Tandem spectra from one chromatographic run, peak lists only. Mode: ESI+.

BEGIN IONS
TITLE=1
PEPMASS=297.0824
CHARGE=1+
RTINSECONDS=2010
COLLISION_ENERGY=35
281.0800 100
END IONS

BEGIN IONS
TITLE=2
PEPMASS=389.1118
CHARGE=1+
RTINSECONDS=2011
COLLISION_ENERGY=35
149.1210 9
167.0197 6
171.2106 5
223.2231 5
297.0941 100
325.0575 12
326.2145 8
343.0601 5
371.0605 22
END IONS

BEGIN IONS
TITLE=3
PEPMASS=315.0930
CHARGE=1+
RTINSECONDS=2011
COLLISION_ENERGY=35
223.1859 9
227.2049 5
255.1636 4
256.7488 3
270.1160 6
273.8672 40
279.1697 8
293.2128 4
297.0192 100
299.1228 3
306.2166 3
END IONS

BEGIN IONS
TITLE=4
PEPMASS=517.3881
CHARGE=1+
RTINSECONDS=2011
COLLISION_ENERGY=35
392.1951 69
436.0812 4
454.0785 5
455.5370 3
470.3865 3
471.7775 100
475.3835 5
476.2070 6
499.2746 6
501.0172 12
502.0911 12
503.0425 6
END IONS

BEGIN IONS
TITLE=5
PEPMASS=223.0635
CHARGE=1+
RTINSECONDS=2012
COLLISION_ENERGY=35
182.8963 5
207.1210 100
208.1538 19
209.0449 8
END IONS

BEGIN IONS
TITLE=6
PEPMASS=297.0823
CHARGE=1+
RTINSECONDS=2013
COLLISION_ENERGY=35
281.1075 100
END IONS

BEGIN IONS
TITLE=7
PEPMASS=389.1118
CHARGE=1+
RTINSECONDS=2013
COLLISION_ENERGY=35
149.1201 11
171.0939 3
223.0771 10
281.2269 4
296.9055 100
325.1512 18
326.2491 14
343.0119 8
344.0748 4
347.9537 4
353.0131 5
370.4511 9
371.1255 35
END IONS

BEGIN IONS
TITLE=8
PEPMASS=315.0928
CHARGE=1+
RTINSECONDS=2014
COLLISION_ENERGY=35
222.9441 9
243.0750 3
251.2083 5
252.1389 5
270.3203 7
272.2606 3
273.9680 53
279.0978 20
283.2197 5
291.7823 6
297.2627 100
298.1104 6
299.1812 7
313.1846 4
END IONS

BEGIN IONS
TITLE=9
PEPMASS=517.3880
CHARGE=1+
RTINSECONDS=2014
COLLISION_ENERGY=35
263.1045 6
369.0098 4
392.1665 100
470.4526 11
471.4193 59
472.0928 92
474.5001 3
475.5703 6
476.8017 3
485.9317 4
493.7534 3
494.4502 5
496.3990 5
499.0336 19
500.0864 6
501.0764 12
501.9867 16
503.0485 7
END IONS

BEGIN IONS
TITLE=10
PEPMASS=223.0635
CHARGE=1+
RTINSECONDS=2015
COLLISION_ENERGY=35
183.0606 6
207.0772 100
208.0848 20
209.0126 10
END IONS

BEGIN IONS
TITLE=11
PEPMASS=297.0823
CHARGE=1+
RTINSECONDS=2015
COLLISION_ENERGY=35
281.1210 100
END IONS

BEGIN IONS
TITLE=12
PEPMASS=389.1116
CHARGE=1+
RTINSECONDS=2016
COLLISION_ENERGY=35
149.0225 10
297.0912 100
325.1845 12
326.2078 9
343.1029 5
347.8502 4
370.2915 7
371.1070 26
END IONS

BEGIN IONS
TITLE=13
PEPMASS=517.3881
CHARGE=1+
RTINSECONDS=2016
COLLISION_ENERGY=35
294.9670 9
369.3065 6
392.1106 91
435.8883 6
454.0596 4
471.2684 43
472.0684 100
474.1209 4
476.2272 4
481.0342 5
493.0917 4
498.9842 8
499.7569 11
501.1450 17
502.0756 22
503.0862 13
507.8433 7
END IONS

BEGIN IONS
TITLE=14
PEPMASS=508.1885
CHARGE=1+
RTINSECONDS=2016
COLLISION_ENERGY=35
149.0180 7
166.8010 8
207.1798 6
223.1784 27
281.1915 8
297.0144 24
355.1342 4
371.0944 57
444.0276 7
444.9806 100
462.2016 62
462.8319 32
466.7553 6
489.6738 5
490.8984 4
END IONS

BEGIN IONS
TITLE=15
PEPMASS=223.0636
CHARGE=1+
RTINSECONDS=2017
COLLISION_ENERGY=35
183.0482 6
207.0575 100
208.1109 20
209.1097 10
END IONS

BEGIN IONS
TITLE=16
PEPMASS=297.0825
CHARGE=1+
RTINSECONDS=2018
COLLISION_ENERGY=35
281.0985 100
END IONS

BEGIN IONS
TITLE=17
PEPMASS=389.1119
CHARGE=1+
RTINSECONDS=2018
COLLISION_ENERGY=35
133.0694 5
149.1328 11
166.8772 8
223.0034 6
297.0208 100
325.0219 15
326.2335 7
343.0040 8
344.0402 5
347.8078 4
353.1968 4
371.1306 28
END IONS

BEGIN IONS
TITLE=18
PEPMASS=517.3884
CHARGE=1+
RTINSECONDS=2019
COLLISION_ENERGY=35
264.7880 5
278.8975 3
369.1136 4
392.1689 85
403.0148 4
436.0347 3
454.1730 9
470.6565 18
471.4512 51
472.1783 100
475.6611 6
481.2319 9
499.4811 7
500.3616 7
501.1291 11
502.1363 21
503.0541 4
END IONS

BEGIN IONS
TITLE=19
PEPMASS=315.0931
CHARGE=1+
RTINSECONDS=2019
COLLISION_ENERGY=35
176.9811 6
223.1954 11
251.1095 10
255.2356 6
261.7588 3
269.2725 17
270.2238 11
274.0801 12
283.3147 4
287.2488 8
291.8929 4
297.1407 100
299.0007 7
END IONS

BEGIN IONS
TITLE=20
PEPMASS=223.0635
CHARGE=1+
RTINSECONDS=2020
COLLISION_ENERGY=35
182.9711 6
207.0607 100
208.0662 19
209.0861 11
END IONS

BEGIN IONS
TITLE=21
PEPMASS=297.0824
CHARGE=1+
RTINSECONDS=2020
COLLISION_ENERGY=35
281.1232 100
END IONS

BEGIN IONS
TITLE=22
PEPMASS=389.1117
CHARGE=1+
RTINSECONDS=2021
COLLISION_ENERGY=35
149.1313 11
166.8634 9
223.0638 5
281.1673 3
296.9807 100
325.2122 9
326.0597 4
343.3071 3
352.8814 4
370.1252 7
371.0986 18
END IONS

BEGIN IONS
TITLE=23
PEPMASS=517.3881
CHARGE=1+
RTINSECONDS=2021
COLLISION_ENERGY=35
295.1558 7
392.2809 60
419.0336 3
436.0029 4
453.7549 5
471.0280 11
471.8351 100
498.7686 10
501.3918 16
502.1857 8
503.2915 11
END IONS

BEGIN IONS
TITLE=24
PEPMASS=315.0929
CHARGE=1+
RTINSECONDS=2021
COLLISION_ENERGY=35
177.0945 5
185.2309 9
216.8255 3
223.0712 9
230.1842 3
252.2000 8
253.1559 4
261.2117 4
269.2026 30
270.2955 9
272.1770 5
273.7670 35
279.1631 11
286.9861 6
291.2362 16
296.9881 100
299.0442 5
303.1227 6
305.6782 4
306.8815 13
END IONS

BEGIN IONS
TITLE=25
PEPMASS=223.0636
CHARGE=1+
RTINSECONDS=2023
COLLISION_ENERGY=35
183.0821 6
207.0782 100
208.0477 19
209.0820 10
END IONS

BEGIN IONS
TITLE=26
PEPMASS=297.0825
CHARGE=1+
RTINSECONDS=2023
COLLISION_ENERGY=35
281.1370 100
END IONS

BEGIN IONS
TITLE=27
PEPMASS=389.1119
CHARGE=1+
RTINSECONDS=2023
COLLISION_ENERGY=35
136.1736 3
149.0773 10
166.9466 7
223.1870 8
281.1464 5
296.9911 100
325.0908 12
326.0916 6
343.1104 4
344.0919 3
347.9563 5
353.1715 4
371.2837 19
END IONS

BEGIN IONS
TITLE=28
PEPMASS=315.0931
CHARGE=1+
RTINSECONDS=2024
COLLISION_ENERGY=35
114.1533 4
208.9918 5
223.0970 14
251.0539 7
253.1887 7
256.1555 3
269.2768 21
273.2037 10
273.8873 18
279.1509 9
287.1812 7
291.7845 5
297.1514 100
298.9892 6
END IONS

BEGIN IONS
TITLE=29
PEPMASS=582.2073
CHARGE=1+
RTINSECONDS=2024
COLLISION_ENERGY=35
207.0232 3
223.1549 5
355.1039 16
370.9864 100
518.8436 9
540.6794 6
564.2724 3
END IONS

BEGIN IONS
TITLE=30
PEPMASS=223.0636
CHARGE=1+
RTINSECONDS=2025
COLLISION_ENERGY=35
182.9175 6
207.0682 100
208.1168 21
209.0781 10
END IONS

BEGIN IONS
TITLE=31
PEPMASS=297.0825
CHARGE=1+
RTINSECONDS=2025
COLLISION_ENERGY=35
281.1132 100
END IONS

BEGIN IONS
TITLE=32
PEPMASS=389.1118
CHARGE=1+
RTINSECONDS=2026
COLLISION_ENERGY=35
137.1310 4
149.0694 8
223.1655 10
297.0565 100
325.2021 11
326.3379 4
343.1681 4
371.1042 21
END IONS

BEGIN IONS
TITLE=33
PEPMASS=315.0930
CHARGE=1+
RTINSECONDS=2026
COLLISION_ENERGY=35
205.2259 4
223.1254 8
268.7068 6
270.0873 11
271.2526 3
273.2439 6
274.1111 16
297.0465 100
309.2572 7
END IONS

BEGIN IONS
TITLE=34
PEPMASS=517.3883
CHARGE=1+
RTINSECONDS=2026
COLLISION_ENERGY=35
295.0155 4
369.1200 4
392.1733 47
453.6877 7
471.0302 20
471.9659 100
476.1923 6
481.2640 4
499.2372 12
502.0016 23
502.9875 5
END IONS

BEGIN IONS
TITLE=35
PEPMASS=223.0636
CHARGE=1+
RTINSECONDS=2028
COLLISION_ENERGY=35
183.0478 5
207.1027 100
208.1546 19
209.0695 8
END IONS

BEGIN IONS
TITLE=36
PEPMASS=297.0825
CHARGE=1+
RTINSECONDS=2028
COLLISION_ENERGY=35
281.1206 100
END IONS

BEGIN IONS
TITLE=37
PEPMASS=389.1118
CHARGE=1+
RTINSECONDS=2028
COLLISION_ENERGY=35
149.1445 11
166.9796 5
223.1341 5
281.1654 4
297.0344 100
325.0768 8
326.0917 7
342.9545 4
371.0099 17
END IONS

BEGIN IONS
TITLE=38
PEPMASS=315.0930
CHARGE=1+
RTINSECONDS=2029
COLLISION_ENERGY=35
223.1764 7
227.2533 3
269.1765 17
270.2029 10
274.0900 26
279.1261 9
287.6981 9
291.8637 6
297.0062 100
299.0043 7
END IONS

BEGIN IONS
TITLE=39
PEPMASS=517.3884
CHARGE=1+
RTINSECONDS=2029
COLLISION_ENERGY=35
294.8721 8
392.1583 65
470.5673 7
471.7798 100
475.6633 8
499.1932 7
500.0624 4
501.0811 14
502.0952 24
503.1762 7
END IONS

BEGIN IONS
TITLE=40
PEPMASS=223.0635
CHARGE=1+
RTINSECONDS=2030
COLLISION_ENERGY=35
183.0311 6
207.0744 100
208.0755 22
209.0967 10
END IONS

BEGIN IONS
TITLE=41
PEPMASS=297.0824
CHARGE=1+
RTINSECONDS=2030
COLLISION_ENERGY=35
281.0808 100
END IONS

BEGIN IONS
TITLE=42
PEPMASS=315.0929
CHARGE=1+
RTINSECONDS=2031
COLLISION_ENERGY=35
151.1351 4
223.1115 8
237.1186 4
246.9245 4
269.1613 13
270.2518 7
273.9760 50
279.1764 4
287.1159 3
295.0086 3
297.1423 100
306.0608 7
END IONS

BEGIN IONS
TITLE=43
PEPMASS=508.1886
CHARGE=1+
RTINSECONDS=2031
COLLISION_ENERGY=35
223.0991 23
281.1964 10
297.0823 24
370.9567 58
444.9753 100
462.1398 47
462.8486 60
467.4438 3
489.5833 3
490.3996 8
END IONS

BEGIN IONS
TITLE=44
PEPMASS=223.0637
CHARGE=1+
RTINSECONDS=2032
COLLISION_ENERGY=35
183.0035 6
207.0809 100
208.1385 19
209.0917 9
END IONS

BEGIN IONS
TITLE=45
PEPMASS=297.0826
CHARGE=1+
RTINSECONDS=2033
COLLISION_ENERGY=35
281.1278 100
END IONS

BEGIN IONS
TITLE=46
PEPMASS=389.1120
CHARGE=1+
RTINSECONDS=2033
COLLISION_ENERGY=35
149.1486 12
166.8458 10
223.1387 7
281.0770 3
297.0262 100
324.9210 12
326.0100 5
343.1333 4
344.1454 3
371.1878 19
END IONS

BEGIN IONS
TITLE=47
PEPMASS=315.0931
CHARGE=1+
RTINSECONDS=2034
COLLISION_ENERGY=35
114.1182 5
123.0671 4
135.9603 6
149.0999 4
169.0582 4
185.1427 3
223.2102 15
225.0399 6
240.8583 6
255.2955 4
259.2243 4
269.1681 16
270.1782 3
272.9356 11
273.9385 43
279.3148 8
291.2213 6
292.0210 13
297.1775 100
299.0040 8
301.0496 5
END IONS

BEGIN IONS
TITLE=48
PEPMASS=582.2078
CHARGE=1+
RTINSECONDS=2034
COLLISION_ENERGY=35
355.0776 20
371.0956 100
518.7120 13
540.5241 4
563.7156 5
END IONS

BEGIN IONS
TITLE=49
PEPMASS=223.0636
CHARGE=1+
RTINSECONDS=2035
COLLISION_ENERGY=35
183.0566 6
207.0771 100
208.1258 21
209.1035 10
END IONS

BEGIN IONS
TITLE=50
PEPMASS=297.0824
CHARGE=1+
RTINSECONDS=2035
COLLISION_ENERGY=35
281.1326 100
END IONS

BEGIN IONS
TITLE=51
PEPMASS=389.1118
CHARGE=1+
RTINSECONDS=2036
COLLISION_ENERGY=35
149.0086 12
166.8568 8
223.0131 6
281.2389 3
297.0007 100
325.0662 12
326.2085 7
342.6902 6
343.4224 7
347.8226 4
352.8925 3
370.9599 25
372.0982 3
END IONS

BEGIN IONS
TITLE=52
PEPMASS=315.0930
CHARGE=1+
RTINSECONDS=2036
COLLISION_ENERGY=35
105.8663 3
223.0982 13
269.1536 32
270.1857 7
273.0382 15
274.0181 49
286.8784 10
297.1447 100
298.2598 11
305.9195 7
END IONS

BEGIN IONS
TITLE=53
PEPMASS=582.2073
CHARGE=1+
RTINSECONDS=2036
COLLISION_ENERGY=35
355.1401 21
370.9204 100
518.7895 15
563.4105 4
END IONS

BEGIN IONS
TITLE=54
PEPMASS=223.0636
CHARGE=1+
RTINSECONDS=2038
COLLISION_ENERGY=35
183.0789 6
207.1106 100
208.0866 18
209.0204 9
END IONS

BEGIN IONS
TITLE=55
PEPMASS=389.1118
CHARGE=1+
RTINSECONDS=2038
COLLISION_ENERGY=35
149.0436 9
166.9406 7
223.1778 8
281.2045 7
297.0197 100
325.0664 13
326.1105 4
343.1894 5
353.1654 3
371.1354 20
END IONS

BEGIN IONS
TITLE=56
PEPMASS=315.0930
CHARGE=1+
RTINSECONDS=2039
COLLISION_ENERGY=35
176.1412 3
223.1145 15
255.2769 9
269.0351 17
270.2026 17
271.0853 5
273.9118 41
287.2397 8
291.8325 4
296.9686 100
306.0575 3
END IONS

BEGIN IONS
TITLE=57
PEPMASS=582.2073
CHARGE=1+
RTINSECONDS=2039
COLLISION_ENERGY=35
223.1566 6
281.1498 3
355.1769 14
370.4482 6
371.1055 100
445.0482 4
503.1257 3
518.9233 13
END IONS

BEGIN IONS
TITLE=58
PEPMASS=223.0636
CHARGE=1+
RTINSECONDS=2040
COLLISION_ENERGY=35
182.9475 6
207.1210 100
208.1022 18
209.0515 10
END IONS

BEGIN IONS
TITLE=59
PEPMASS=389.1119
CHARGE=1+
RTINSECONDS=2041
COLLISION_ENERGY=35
133.0915 3
135.1533 4
149.1372 15
166.8523 7
223.1440 8
281.1749 4
297.0576 100
325.1268 26
326.2023 8
343.3677 5
344.3008 4
347.8656 4
353.2362 3
371.0298 32
END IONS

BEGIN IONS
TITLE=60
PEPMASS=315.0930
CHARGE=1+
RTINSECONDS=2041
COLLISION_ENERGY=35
115.0791 3
157.1636 4
211.1767 4
223.0344 19
225.2410 4
252.1887 7
255.0753 6
256.9933 4
269.0269 9
270.1225 12
272.9853 5
273.8702 47
279.2798 6
287.3229 6
297.1004 100
298.1193 5
298.9822 8
302.9880 7
306.2474 3
END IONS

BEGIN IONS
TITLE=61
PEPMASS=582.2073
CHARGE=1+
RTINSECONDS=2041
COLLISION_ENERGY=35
223.1933 5
280.9899 3
355.0529 14
370.9479 100
445.1820 4
518.8235 16
END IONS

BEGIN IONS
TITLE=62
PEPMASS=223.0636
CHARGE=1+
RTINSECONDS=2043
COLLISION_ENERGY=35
183.0212 6
207.0641 100
208.0963 20
209.1118 11
END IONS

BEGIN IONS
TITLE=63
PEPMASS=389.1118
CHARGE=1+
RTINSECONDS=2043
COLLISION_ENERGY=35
149.0512 17
223.1238 6
296.9407 100
325.0663 17
326.0988 10
343.1373 8
344.0621 6
347.8327 6
352.9340 3
371.0659 19
END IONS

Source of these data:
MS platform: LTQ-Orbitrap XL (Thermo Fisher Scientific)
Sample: a blank or control run
Data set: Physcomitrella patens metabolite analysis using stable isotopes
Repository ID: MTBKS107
